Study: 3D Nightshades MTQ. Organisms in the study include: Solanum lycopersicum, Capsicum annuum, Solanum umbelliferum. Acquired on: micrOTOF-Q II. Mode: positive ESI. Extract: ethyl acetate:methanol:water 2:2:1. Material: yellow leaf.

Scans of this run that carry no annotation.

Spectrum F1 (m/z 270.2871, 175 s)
#m/e | INTENSITY
93.0688 | 100
141.0612 | 75
157.0965 | 64
105.0644 | 56
159.1163 | 49
109.1023 | 46
236.1628 | 35

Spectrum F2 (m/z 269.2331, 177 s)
#m/e | INTENSITY
157.1053 | 100
119.0830 | 99
143.0850 | 94
105.0684 | 67
145.0999 | 65
213.1581 | 53
109.1023 | 49
128.0654 | 47
147.1308 | 47
117.0660 | 45
129.0700 | 45
131.0883 | 37
183.1123 | 34
158.1088 | 31

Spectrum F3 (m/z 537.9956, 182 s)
#m/e | INTENSITY
357.2041 | 100
535.2435 | 82
359.2220 | 65
341.2066 | 54
519.2537 | 51
536.2570 | 47
339.1948 | 41
303.2307 | 27
375.2114 | 26
377.2299 | 22
319.2348 | 21
342.2239 | 19
358.1989 | 19
131.0839 | 17
331.2229 | 17
135.1096 | 16
105.0655 | 14
204.0676 | 14

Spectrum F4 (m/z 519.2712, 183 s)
#m/e | INTENSITY
341.2089 | 100
339.1917 | 81
203.0674 | 31
342.2116 | 27
340.1946 | 16
343.2119 | 6

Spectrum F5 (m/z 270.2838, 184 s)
#m/e | INTENSITY
157.1034 | 100
145.0990 | 93
121.1028 | 78
131.0867 | 74
119.0861 | 69
187.1460 | 69
159.1221 | 68
158.1080 | 65
133.0997 | 64
173.1298 | 62
199.1472 | 59
147.1181 | 58
171.1196 | 58
221.1289 | 55
212.1596 | 54
129.0751 | 53
105.0657 | 50
120.0891 | 41

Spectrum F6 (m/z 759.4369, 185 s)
#m/e | INTENSITY
109.1007 | 100
757.3842 | 86
187.1476 | 82
119.0870 | 64
465.1162 | 58
579.3237 | 56
741.3573 | 56
267.2080 | 54
295.1450 | 45
131.0854 | 45
199.1524 | 45
227.1193 | 45
208.0784 | 43
466.1384 | 43
133.0975 | 42
670.3295 | 42
282.1298 | 40
365.1031 | 40

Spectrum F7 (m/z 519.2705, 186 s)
#m/e | INTENSITY
341.2089 | 100
339.1923 | 63
342.2110 | 27
340.1957 | 13
343.2210 | 7
357.2010 | 6

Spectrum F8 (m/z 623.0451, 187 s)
#m/e | INTENSITY
540.0054 | 100
477.9909 | 30
558.0182 | 23
393.9716 | 22
455.9906 | 19
475.9934 | 18
331.9541 | 18
415.9741 | 12
413.9796 | 12
351.9638 | 12
541.0084 | 11
289.9446 | 9
245.9387 | 9
287.9477 | 7
457.9854 | 7
311.9501 | 7
269.9418 | 7
274.9349 | 7

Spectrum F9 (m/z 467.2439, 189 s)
#m/e | INTENSITY
363.1420 | 100
364.1561 | 29
136.0732 | 11
164.0624 | 10
105.0720 | 9
109.1045 | 7
244.1454 | 6
285.1492 | 6
249.2516 | 5
259.0948 | 5
163.1356 | 5
248.0767 | 5
319.1259 | 5
375.1258 | 4
165.0771 | 4

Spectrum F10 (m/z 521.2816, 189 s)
#m/e | INTENSITY
343.2256 | 100
341.2080 | 81
519.2535 | 75
344.2279 | 32
345.2390 | 25
339.1941 | 19
342.2123 | 18
203.0522 | 18
301.1143 | 11
259.1018 | 7
275.1992 | 6
319.1291 | 6
201.0373 | 5
201.1616 | 5
353.1678 | 5

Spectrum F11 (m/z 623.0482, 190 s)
#m/e | INTENSITY
540.0037 | 100
558.0151 | 34
477.9901 | 27
393.9704 | 25
455.9886 | 22
331.9533 | 21
475.9925 | 17
415.9714 | 15
413.9778 | 12
351.9597 | 11
287.9477 | 11
541.0062 | 10
269.9403 | 10
125.9914 | 9
289.9470 | 8
291.9405 | 8
329.9631 | 7
349.9666 | 6

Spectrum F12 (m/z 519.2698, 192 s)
#m/e | INTENSITY
341.2085 | 100
339.1927 | 59
342.2113 | 32
343.2256 | 19
340.1966 | 10
203.0553 | 6
344.2155 | 6
357.1953 | 5
269.2313 | 5
323.2015 | 5
517.2929 | 4

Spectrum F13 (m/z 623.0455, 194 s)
#m/e | INTENSITY
540.0043 | 100
477.9892 | 34
558.0146 | 30
393.9686 | 21
331.9561 | 21
455.9874 | 20
475.9911 | 17
415.9734 | 16
413.9775 | 15
289.9448 | 11
290.9296 | 11
541.0079 | 11
291.9422 | 11
351.9625 | 10
274.9328 | 10
287.9474 | 9
309.9538 | 9
333.9506 | 8

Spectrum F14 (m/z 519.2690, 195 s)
#m/e | INTENSITY
341.2090 | 100
339.1929 | 68
342.2127 | 22
340.1975 | 15

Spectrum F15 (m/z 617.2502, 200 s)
#m/e | INTENSITY
540.0046 | 100
477.9885 | 64
393.9637 | 33
558.0144 | 30
455.9894 | 25
475.9934 | 22
415.9725 | 21
289.9474 | 20
203.1850 | 19
331.9550 | 16
267.9467 | 16
292.9193 | 16
247.9284 | 15
413.9754 | 15
133.1033 | 12
349.9733 | 12
336.9479 | 12
121.0686 | 11

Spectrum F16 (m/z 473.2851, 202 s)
#m/e | INTENSITY
295.1711 | 100
137.1053 | 86
131.0838 | 69
345.1562 | 67
313.1634 | 62
471.2714 | 62
470.2665 | 57
427.2780 | 52
121.0832 | 47

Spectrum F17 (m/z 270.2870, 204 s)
#m/e | INTENSITY
119.0883 | 100
157.1003 | 54
173.1252 | 41
108.0859 | 39
107.0921 | 35
133.0942 | 30
143.0911 | 26
213.1620 | 26
91.0547 | 24
199.1498 | 22
93.0695 | 22
185.1354 | 21
171.1180 | 19
109.1018 | 17

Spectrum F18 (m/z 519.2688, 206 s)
#m/e | INTENSITY
341.2094 | 100
339.1918 | 86
342.2088 | 32
340.1992 | 23
343.2150 | 14
517.2408 | 12
201.0343 | 8
213.1635 | 8
516.2607 | 8
171.1142 | 8
217.1172 | 8
203.0538 | 7
357.1918 | 7
175.1088 | 6
163.1439 | 6
147.0464 | 6
123.1149 | 6
251.1775 | 6

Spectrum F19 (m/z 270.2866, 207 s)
#m/e | INTENSITY
145.1010 | 100
161.1380 | 75
159.1142 | 73
157.1035 | 68
107.0834 | 51
213.1543 | 46
109.1023 | 40
105.0705 | 38
185.1356 | 37
221.1290 | 31
121.0281 | 30
153.0131 | 28
171.1172 | 24
147.1223 | 22

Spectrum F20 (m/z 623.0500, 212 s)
#m/e | INTENSITY
540.0055 | 100
477.9901 | 33
393.9706 | 25
475.9936 | 23
558.0191 | 22
331.9548 | 17
415.9730 | 15
413.9793 | 13
351.9618 | 11
455.9902 | 10
541.0089 | 10
289.9452 | 10
274.9329 | 9
267.9450 | 8
125.9919 | 8
290.9292 | 8
245.9431 | 8
287.9480 | 7

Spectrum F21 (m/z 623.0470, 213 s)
#m/e | INTENSITY
540.0060 | 100
558.0175 | 31
477.9919 | 31
475.9920 | 25
393.9729 | 23
331.9549 | 19
455.9863 | 19
413.9771 | 13
415.9741 | 11
289.9432 | 11
351.9575 | 11
287.9505 | 9
290.9301 | 9
269.9400 | 8
267.9469 | 7
541.0109 | 7
245.9396 | 6
329.9608 | 6

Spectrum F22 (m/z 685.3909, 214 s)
#m/e | INTENSITY
683.3545 | 100
505.3057 | 98
142.0645 | 89
243.1163 | 75
155.0682 | 68
597.3180 | 60
522.3797 | 59
171.0610 | 56
241.1073 | 52
401.1473 | 40
302.1006 | 38
640.3307 | 36
247.0928 | 35
383.0937 | 35
105.0685 | 32
207.0805 | 31
623.3271 | 31
213.1051 | 30

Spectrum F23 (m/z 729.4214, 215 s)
#m/e | INTENSITY
727.3968 | 100
683.3630 | 88
287.1418 | 85
200.0978 | 80
170.0930 | 57
461.2700 | 52
341.0989 | 51
215.0934 | 50
186.0790 | 45
244.1381 | 43
156.0768 | 42
160.1232 | 41
213.1638 | 39
171.0867 | 38
142.0573 | 36
177.0896 | 36
199.0926 | 36
613.3223 | 36

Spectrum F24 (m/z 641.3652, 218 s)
#m/e | INTENSITY
639.3911 | 100
595.3103 | 61
175.1474 | 52
186.0759 | 41
461.2889 | 40
285.1272 | 39
127.0359 | 32
191.1073 | 31
199.0988 | 28
278.1104 | 27
601.9923 | 27
145.1023 | 26
242.1178 | 26
412.2821 | 25
429.1581 | 25
303.1338 | 20
156.0789 | 19
129.0730 | 17

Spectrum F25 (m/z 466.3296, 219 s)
#m/e | INTENSITY
412.2835 | 100
337.2542 | 70
319.2422 | 32
413.2875 | 30
338.2569 | 20
227.1506 | 15
209.1332 | 12
213.1656 | 12
320.2467 | 10
430.2931 | 7
199.1494 | 7
211.1495 | 6
185.1304 | 5
414.2912 | 5
295.2344 | 5

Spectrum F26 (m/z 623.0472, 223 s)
#m/e | INTENSITY
540.0065 | 100
558.0152 | 33
477.9882 | 26
393.9694 | 25
475.9932 | 23
415.9733 | 17
455.9870 | 17
331.9555 | 15
289.9428 | 14
413.9769 | 13
351.9610 | 12
269.9398 | 9
541.0084 | 9
287.9481 | 8
290.9315 | 8
333.9489 | 7
291.9416 | 7
274.9304 | 7

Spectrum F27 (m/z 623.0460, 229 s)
#m/e | INTENSITY
540.0044 | 100
477.9890 | 35
558.0146 | 34
393.9704 | 26
475.9912 | 26
455.9882 | 21
289.9451 | 17
415.9732 | 16
331.9543 | 13
413.9776 | 13
541.0058 | 12
351.9622 | 11
290.9293 | 10
287.9472 | 9
269.9405 | 8
291.9426 | 7
125.9914 | 7
245.9426 | 7

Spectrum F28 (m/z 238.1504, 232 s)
#m/e | INTENSITY
178.1241 | 100
136.1126 | 23
148.0760 | 21
179.1261 | 12
109.0661 | 11
149.0787 | 10
119.0857 | 10
150.1257 | 8
121.0865 | 8
91.0487 | 7
137.0996 | 6
162.0925 | 6
108.0659 | 5

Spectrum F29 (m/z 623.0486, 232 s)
#m/e | INTENSITY
540.0048 | 100
558.0161 | 33
477.9894 | 28
475.9919 | 24
331.9556 | 22
393.9724 | 21
455.9885 | 15
289.9427 | 15
415.9715 | 12
413.9776 | 11
541.0079 | 10
287.9493 | 10
373.9626 | 10
269.9377 | 9
351.9635 | 9
290.9331 | 8
245.9398 | 8
329.9587 | 7

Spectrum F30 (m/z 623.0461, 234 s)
#m/e | INTENSITY
540.0022 | 100
558.0167 | 39
477.9886 | 34
393.9708 | 32
331.9525 | 24
475.9963 | 21
455.9864 | 19
289.9450 | 14
269.9377 | 13
415.9702 | 12
541.0082 | 12
413.9752 | 11
351.9640 | 10
274.9310 | 8
395.9679 | 8
457.9792 | 8
290.9335 | 8
267.9441 | 8

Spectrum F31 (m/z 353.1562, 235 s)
#m/e | INTENSITY
262.0911 | 100
263.0936 | 69
294.0812 | 34
91.0580 | 31
184.0458 | 16
351.2023 | 15

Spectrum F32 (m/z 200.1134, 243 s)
#m/e | INTENSITY
109.0524 | 100
107.0732 | 23
106.0652 | 20
110.0578 | 19
108.0447 | 15
155.0874 | 7
185.0791 | 7
167.0772 | 6

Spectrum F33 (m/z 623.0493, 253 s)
#m/e | INTENSITY
540.0030 | 100
477.9916 | 35
558.0121 | 32
475.9906 | 26
393.9689 | 25
415.9702 | 17
413.9743 | 17
455.9870 | 16
331.9563 | 16
541.0062 | 15
290.9272 | 12
351.9637 | 12
289.9448 | 11
353.9597 | 11
287.9498 | 10
457.9822 | 10
333.9528 | 9
329.9599 | 9

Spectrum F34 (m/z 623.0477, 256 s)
#m/e | INTENSITY
540.0050 | 100
558.0149 | 41
477.9896 | 34
331.9534 | 30
455.9883 | 27
393.9695 | 26
475.9914 | 22
415.9704 | 14
413.9775 | 14
289.9460 | 11
269.9377 | 11
541.0056 | 11
245.9356 | 10
351.9649 | 10
290.9304 | 10
246.9212 | 8
311.9491 | 8
329.9613 | 8

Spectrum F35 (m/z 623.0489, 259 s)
#m/e | INTENSITY
540.0037 | 100
477.9887 | 33
558.0156 | 32
475.9922 | 23
393.9684 | 23
455.9890 | 22
413.9750 | 18
331.9546 | 17
269.9406 | 14
351.9610 | 13
289.9449 | 13
415.9689 | 12
541.0084 | 11
287.9503 | 10
290.9313 | 9
353.9525 | 8
274.9385 | 8
457.9833 | 8

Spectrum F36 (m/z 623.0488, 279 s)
#m/e | INTENSITY
540.0044 | 100
558.0176 | 30
477.9900 | 30
393.9712 | 22
455.9902 | 18
475.9956 | 16
331.9579 | 14
415.9715 | 13
413.9775 | 13
351.9584 | 10
269.9398 | 10
290.9303 | 9
541.0075 | 8
287.9489 | 8
245.9418 | 8
309.9509 | 8
329.9613 | 8
289.9469 | 7

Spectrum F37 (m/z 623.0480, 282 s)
#m/e | INTENSITY
540.0049 | 100
558.0165 | 49
477.9904 | 32
455.9887 | 25
475.9926 | 24
393.9723 | 24
331.9552 | 22
413.9768 | 15
269.9377 | 14
415.9734 | 13
287.9492 | 13
541.0111 | 13
289.9461 | 11
353.9583 | 8
125.9890 | 8
457.9795 | 8
245.9345 | 8
311.9464 | 7

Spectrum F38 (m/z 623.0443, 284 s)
#m/e | INTENSITY
540.0049 | 100
558.0143 | 36
477.9901 | 28
393.9685 | 25
475.9929 | 20
331.9570 | 18
455.9858 | 16
269.9366 | 13
415.9724 | 13
287.9464 | 13
541.0059 | 11
413.9786 | 11
457.9822 | 11
351.9592 | 9
290.9288 | 9
274.9335 | 8
289.9453 | 8
353.9595 | 8

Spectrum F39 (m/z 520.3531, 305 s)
#m/e | INTENSITY
184.0745 | 100
104.1073 | 24
502.3269 | 16
125.0003 | 16
337.2735 | 12
258.1132 | 7
185.0753 | 6
503.3365 | 6
166.0640 | 5

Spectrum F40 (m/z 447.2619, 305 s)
#m/e | INTENSITY
113.0008 | 100
335.2584 | 72
169.0268 | 30
336.2621 | 21
261.2224 | 13
107.0866 | 13
95.0836 | 9
121.1017 | 8
93.0683 | 8
94.0720 | 5
91.0512 | 5
105.0687 | 5
163.1482 | 5
317.2487 | 5
149.1315 | 5
119.0846 | 4
147.1181 | 4

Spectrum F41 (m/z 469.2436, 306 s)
#m/e | INTENSITY
335.2549 | 100
375.2554 | 57
437.1985 | 31
134.9821 | 29
209.0210 | 25
336.2612 | 23
451.2227 | 20
357.2393 | 20
376.2560 | 14
277.2073 | 10
358.2580 | 9
226.1864 | 9
337.2571 | 7

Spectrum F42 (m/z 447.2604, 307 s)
#m/e | INTENSITY
113.0012 | 100
335.2575 | 90
169.0269 | 37
336.2663 | 23
121.1008 | 15
261.2246 | 14
109.1041 | 10
133.1004 | 8
107.0871 | 8
93.0680 | 8
145.1027 | 8
95.0856 | 6
160.1230 | 6
135.1155 | 6
243.2118 | 6
187.0416 | 5
131.0809 | 5
317.2468 | 5

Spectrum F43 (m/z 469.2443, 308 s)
#m/e | INTENSITY
335.2638 | 100
375.2482 | 68
209.0205 | 30
336.2633 | 28
437.2051 | 27
333.1399 | 25
438.2113 | 25
317.2605 | 24
452.2346 | 24
219.1806 | 23
183.0080 | 21
467.2098 | 17
121.1040 | 17
451.2253 | 15

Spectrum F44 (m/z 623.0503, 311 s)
#m/e | INTENSITY
540.0062 | 100
558.0172 | 30
477.9903 | 26
455.9918 | 19
475.9948 | 17
393.9708 | 14
289.9479 | 14
331.9565 | 13
541.0051 | 10
413.9797 | 10
415.9735 | 10
351.9645 | 9
311.9489 | 8
287.9485 | 7
269.9378 | 7
333.9503 | 6
290.9324 | 6
245.9379 | 6

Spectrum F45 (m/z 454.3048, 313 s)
#m/e | INTENSITY
313.2751 | 100
314.2771 | 25
282.2806 | 10

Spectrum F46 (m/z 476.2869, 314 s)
#m/e | INTENSITY
433.2286 | 100
313.2746 | 35
434.2364 | 19
317.0003 | 14
314.2861 | 12
415.2193 | 10
353.2722 | 8
435.2638 | 5

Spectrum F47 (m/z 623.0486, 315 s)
#m/e | INTENSITY
540.0046 | 100
477.9911 | 34
558.0179 | 32
331.9530 | 26
475.9908 | 23
393.9709 | 18
455.9883 | 16
413.9760 | 15
415.9694 | 11
289.9462 | 11
351.9626 | 10
541.0088 | 9
287.9492 | 8
274.9318 | 8
311.9495 | 8
290.9296 | 8
457.9864 | 6
416.9704 | 6

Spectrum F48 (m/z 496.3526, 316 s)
#m/e | INTENSITY
184.0763 | 100
104.1073 | 27
478.3304 | 11
125.0014 | 10
313.2760 | 9
185.0774 | 4
258.1112 | 4

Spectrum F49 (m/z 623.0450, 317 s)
#m/e | INTENSITY
540.0062 | 100
477.9886 | 39
558.0178 | 27
475.9931 | 21
413.9788 | 19
393.9709 | 18
455.9872 | 17
289.9417 | 15
331.9555 | 13
351.9641 | 11
541.0096 | 10
291.9401 | 10
267.9436 | 9
415.9695 | 9
269.9383 | 9
125.9926 | 8
559.0161 | 8
274.9354 | 8

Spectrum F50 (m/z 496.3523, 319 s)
#m/e | INTENSITY
184.0751 | 100
104.1079 | 28
478.3318 | 22
313.2725 | 18
125.0012 | 15
258.1146 | 10
185.0753 | 8
479.3371 | 8
314.2800 | 5
419.2592 | 4

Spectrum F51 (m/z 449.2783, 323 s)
#m/e | INTENSITY
337.2747 | 100
338.2772 | 21
113.0015 | 11
263.2351 | 5
121.1011 | 4

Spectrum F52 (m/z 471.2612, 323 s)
#m/e | INTENSITY
337.2739 | 100
134.9818 | 20
338.2777 | 16
95.0855 | 10
263.2295 | 10
109.0996 | 9
119.0812 | 9
209.0138 | 9
469.3164 | 9
161.1348 | 7
245.2194 | 7
246.2208 | 7
327.2889 | 7
125.0958 | 6
204.9785 | 6
360.2823 | 6
339.2796 | 5
121.1034 | 4

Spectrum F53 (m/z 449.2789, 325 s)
#m/e | INTENSITY
337.2734 | 100
113.0005 | 64
338.2790 | 23
169.0276 | 19
95.0838 | 8
263.2340 | 8
109.1008 | 4

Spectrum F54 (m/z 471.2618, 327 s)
#m/e | INTENSITY
337.2729 | 100
377.2640 | 29
209.0187 | 20
338.2817 | 19
439.2167 | 13
134.9819 | 10
359.2471 | 9
453.2387 | 9
339.2769 | 7
109.1012 | 7
360.2463 | 6
454.2429 | 6
469.2273 | 6
378.2680 | 6
96.0829 | 5
121.1042 | 5
379.2586 | 4

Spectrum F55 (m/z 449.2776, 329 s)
#m/e | INTENSITY
337.2753 | 100
113.0013 | 54
169.0260 | 23
338.2809 | 21
109.1003 | 7
95.0838 | 6
245.2220 | 5
263.2345 | 5
319.2657 | 4
133.1016 | 4

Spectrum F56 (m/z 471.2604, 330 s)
#m/e | INTENSITY
327.2885 | 100
328.2920 | 20
337.2793 | 20
296.2967 | 19
338.2727 | 8
439.2120 | 7
377.2757 | 7
134.9803 | 5
359.2559 | 5
253.2556 | 5
329.2993 | 5

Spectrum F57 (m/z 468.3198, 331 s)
#m/e | INTENSITY
327.2885 | 100
328.2938 | 24
296.2941 | 12
337.2696 | 10
297.3027 | 6
447.3016 | 5

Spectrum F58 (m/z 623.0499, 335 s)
#m/e | INTENSITY
540.0060 | 100
558.0168 | 39
477.9891 | 35
393.9713 | 31
455.9868 | 21
475.9906 | 20
331.9546 | 16
415.9743 | 14
413.9777 | 13
289.9461 | 11
541.0013 | 11
351.9653 | 11
267.9410 | 10
269.9386 | 9
247.9402 | 9
311.9515 | 9
352.9437 | 8
290.9303 | 7

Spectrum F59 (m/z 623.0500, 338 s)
#m/e | INTENSITY
540.0057 | 100
477.9875 | 32
558.0149 | 30
393.9706 | 24
475.9937 | 23
331.9553 | 21
455.9885 | 19
289.9435 | 14
413.9767 | 13
415.9725 | 13
290.9282 | 12
541.0052 | 11
247.9316 | 11
351.9616 | 11
291.9425 | 10
274.9338 | 8
329.9579 | 8
395.9739 | 8

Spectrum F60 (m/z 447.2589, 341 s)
#m/e | INTENSITY
313.2743 | 100
314.2778 | 21
429.2308 | 21
134.9760 | 12
415.2200 | 10
209.0212 | 9
337.2709 | 8
353.2780 | 7
430.2401 | 6
315.2820 | 5
355.2758 | 5

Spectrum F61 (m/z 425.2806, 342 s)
#m/e | INTENSITY
313.2753 | 100
113.0003 | 55
314.2773 | 26
169.0259 | 20

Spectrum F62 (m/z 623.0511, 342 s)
#m/e | INTENSITY
540.0042 | 100
558.0139 | 37
475.9910 | 27
393.9704 | 27
477.9896 | 26
331.9553 | 21
413.9752 | 19
455.9882 | 17
289.9478 | 13
415.9694 | 12
541.0056 | 12
351.9613 | 12
349.9639 | 10
287.9504 | 9
290.9311 | 8
353.9540 | 8
186.9657 | 8
245.9355 | 7

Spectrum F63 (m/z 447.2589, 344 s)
#m/e | INTENSITY
313.2720 | 100
353.2677 | 23
209.0191 | 19
314.2781 | 18
415.2217 | 12
354.2648 | 11
336.2654 | 7
429.2317 | 6
315.2844 | 5
444.3199 | 5
335.2422 | 5
403.7571 | 4

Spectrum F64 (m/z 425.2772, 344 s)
#m/e | INTENSITY
313.2742 | 100
113.0009 | 38
314.2788 | 17
169.0257 | 13
257.2472 | 4

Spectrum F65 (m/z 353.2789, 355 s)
#m/e | INTENSITY
261.2231 | 100
119.0875 | 33
109.1018 | 32
107.0859 | 24
93.0704 | 23
243.2089 | 23
123.1149 | 22
335.2536 | 18
262.2231 | 16
131.0835 | 15
149.1330 | 15
121.1038 | 15
173.0626 | 14
135.1187 | 14
336.2701 | 13
120.0923 | 13
133.1059 | 11
95.0893 | 10

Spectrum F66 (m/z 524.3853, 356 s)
#m/e | INTENSITY
184.0744 | 100
104.1083 | 29
506.3621 | 19
341.3070 | 14
125.0004 | 11
258.1109 | 6
507.3572 | 5

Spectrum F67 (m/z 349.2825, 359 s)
#m/e | INTENSITY
179.1448 | 100
293.2123 | 66
123.0815 | 58
331.2630 | 21
294.2145 | 16
109.0661 | 15
180.1479 | 12
307.2243 | 11
93.0658 | 8
261.2195 | 8
135.1243 | 5
263.2054 | 5
332.2636 | 5
165.1303 | 5
149.0954 | 5
119.0837 | 5
247.2026 | 5
233.1874 | 4

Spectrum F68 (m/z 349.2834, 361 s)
#m/e | INTENSITY
123.0804 | 100
293.2166 | 98
331.2603 | 46
179.1452 | 43
294.2204 | 28
135.0806 | 22
137.0918 | 18
307.2094 | 15
109.0908 | 12
96.0857 | 12
124.1161 | 8

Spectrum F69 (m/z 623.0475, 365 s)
#m/e | INTENSITY
540.0037 | 100
477.9900 | 36
475.9893 | 32
558.0134 | 29
393.9702 | 24
455.9899 | 20
413.9756 | 16
331.9543 | 15
351.9582 | 13
415.9709 | 13
541.0110 | 13
269.9385 | 12
289.9436 | 12
287.9460 | 11
311.9465 | 9
288.9362 | 8
267.9432 | 8
291.9419 | 7

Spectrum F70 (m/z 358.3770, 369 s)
#m/e | INTENSITY
340.3655 | 100
355.2819 | 51

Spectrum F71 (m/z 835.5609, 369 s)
#m/e | INTENSITY
575.4998 | 100
576.5021 | 40
577.5172 | 10
95.0828 | 10
313.2730 | 10
263.2337 | 9
337.2719 | 6

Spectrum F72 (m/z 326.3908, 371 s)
#m/e | INTENSITY
186.2227 | 100
184.2110 | 19
207.1099 | 14
187.2319 | 12

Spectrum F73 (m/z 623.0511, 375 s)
#m/e | INTENSITY
540.0037 | 100
477.9893 | 32
558.0127 | 30
393.9710 | 25
475.9938 | 21
455.9886 | 21
413.9774 | 18
415.9735 | 16
331.9558 | 13
289.9447 | 13
351.9608 | 13
290.9290 | 11
541.0104 | 10
269.9374 | 10
267.9461 | 9
274.9367 | 8
245.9378 | 7
395.9687 | 7

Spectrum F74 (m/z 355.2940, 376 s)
#m/e | INTENSITY
263.2382 | 100
95.0844 | 96
109.1009 | 74
121.1004 | 47
337.2770 | 47
245.2300 | 40
147.1152 | 31
264.2391 | 31
105.0678 | 26
107.0856 | 24
93.0698 | 23
133.1020 | 19
91.0523 | 18
135.1186 | 17
189.1625 | 15
119.0856 | 14
246.2255 | 12
161.1292 | 12
